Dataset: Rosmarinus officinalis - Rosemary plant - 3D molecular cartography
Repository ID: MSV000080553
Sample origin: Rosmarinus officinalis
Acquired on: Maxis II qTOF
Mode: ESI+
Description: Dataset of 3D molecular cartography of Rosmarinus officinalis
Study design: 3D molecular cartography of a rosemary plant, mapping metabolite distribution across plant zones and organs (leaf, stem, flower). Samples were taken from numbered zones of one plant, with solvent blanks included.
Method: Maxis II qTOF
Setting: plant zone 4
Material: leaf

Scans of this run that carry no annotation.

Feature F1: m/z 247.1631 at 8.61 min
124.0863	100
148.0876	17
206.1355	6
189.1140	4
165.1316	4
107.0591	3
84.0128	2
124.1176	2
113.9031	2
232.0976	2

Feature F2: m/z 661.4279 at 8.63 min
285.1776	100
286.2278	23
175.0900	22
286.1773	21
344.2501	11
168.8336	5

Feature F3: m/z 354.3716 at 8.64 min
354.3678	100
284.2865	36
268.2888	15
201.0054	6
351.8232	5

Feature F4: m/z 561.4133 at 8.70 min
177.0523	100
158.0639	16
145.0255	14
177.0737	12

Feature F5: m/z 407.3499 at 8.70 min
407.3474	100
141.0562	59
163.1098	17
142.0578	14
123.0832	13
199.1412	11
325.0037	11
361.3431	10
371.3233	10
289.2966	9

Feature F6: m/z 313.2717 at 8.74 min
313.2754	100
123.1095	37
271.1552	25
211.8958	24
311.0467	13
295.2677	6

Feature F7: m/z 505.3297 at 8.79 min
369.2016	100
369.2435	26
505.3362	24
323.2046	23
370.1992	21

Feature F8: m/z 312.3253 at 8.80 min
312.3269	100
112.1114	24
268.1205	11

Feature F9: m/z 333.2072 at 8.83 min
245.1502	100
287.1988	93
175.0748	40
205.1194	34
163.0745	29
227.1358	24
231.1086	19
214.1334	18
165.0913	16
161.0575	16

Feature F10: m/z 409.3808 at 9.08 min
409.3760	100
271.2389	40
317.7831	25
173.1357	22
123.1184	19
323.0354	18
233.0979	13
299.2713	13
353.3236	10
199.1439	9

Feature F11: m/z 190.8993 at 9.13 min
108.0647	100

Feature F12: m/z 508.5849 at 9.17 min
508.5878	100
147.3163	17
505.7961	12
506.7712	12

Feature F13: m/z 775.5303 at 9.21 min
775.5310	100
497.3055	13
219.1746	6
754.7964	3
520.3299	3
748.7189	2
771.8945	1

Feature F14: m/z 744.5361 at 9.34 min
744.5308	100
632.4003	36
234.1405	20
596.4884	16

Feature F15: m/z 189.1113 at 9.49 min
189.1125	100
179.8864	13

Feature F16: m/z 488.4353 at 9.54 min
430.3812	100
165.0889	20
431.3766	16
176.9922	7
177.0318	5

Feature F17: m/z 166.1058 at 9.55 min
124.0868	100
125.0830	24
149.0807	16
124.1214	8
123.0945	6
80.9457	6
108.0442	6
109.0259	6
150.0677	5
89.1118	4

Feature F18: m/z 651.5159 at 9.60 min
651.5210	100
424.2783	15
645.1141	8

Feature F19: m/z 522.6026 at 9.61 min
522.5920	100
522.6312	31
522.2771	8
521.5822	4

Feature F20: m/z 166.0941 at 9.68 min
166.0976	100
124.0865	86
125.0731	16
148.0878	8
84.0623	5
83.0591	5
74.9237	5
125.1242	3

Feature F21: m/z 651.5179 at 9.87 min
651.5185	100
631.9183	12
351.2531	7
649.2161	4
483.6961	4

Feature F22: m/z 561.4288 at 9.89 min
561.4312	100
299.1647	24
285.2229	15
494.6791	11
261.1793	11
275.1967	11
371.2350	11
405.2828	10

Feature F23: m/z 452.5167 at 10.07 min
452.5170	100
272.9700	12

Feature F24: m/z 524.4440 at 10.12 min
524.5990	100
524.4581	23

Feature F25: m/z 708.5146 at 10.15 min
663.4594	100
708.5112	64
551.3315	53
607.3939	47
495.2670	43
439.2024	31
383.1459	25
664.4615	21
327.0787	19
552.3353	10

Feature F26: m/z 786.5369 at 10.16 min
663.4401	100
328.0764	52
551.3295	32
124.0917	25
607.3842	25
608.3920	24
495.2615	22
552.3269	17
664.4583	14
439.4755	13

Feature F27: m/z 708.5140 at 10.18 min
663.4521	100
708.5129	78
495.2645	50
607.3898	41
383.1424	28
439.2054	23
551.3309	22
327.0800	19
664.4678	14
251.0437	9

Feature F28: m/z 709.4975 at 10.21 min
552.3365	100
608.3813	90
664.4564	78
440.2049	58
384.1416	34
495.2692	24
439.2245	23
383.1316	20
496.2873	20
556.0509	20

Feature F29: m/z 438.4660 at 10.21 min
438.4666	100
302.8564	25
282.3139	22

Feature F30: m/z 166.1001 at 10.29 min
124.0857	100
166.0990	100
125.0709	12
149.0823	7
101.9596	6
84.0436	6
124.0575	4

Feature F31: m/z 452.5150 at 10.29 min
452.5154	100
378.4471	10

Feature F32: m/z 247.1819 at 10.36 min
124.0858	100
165.1122	11
148.0851	5
206.1383	4
190.1161	4

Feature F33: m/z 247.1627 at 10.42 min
124.0864	100
247.1627	23
206.1370	16
107.0648	6
165.1142	5
114.8770	4
148.0820	3
148.1014	3
189.1044	3
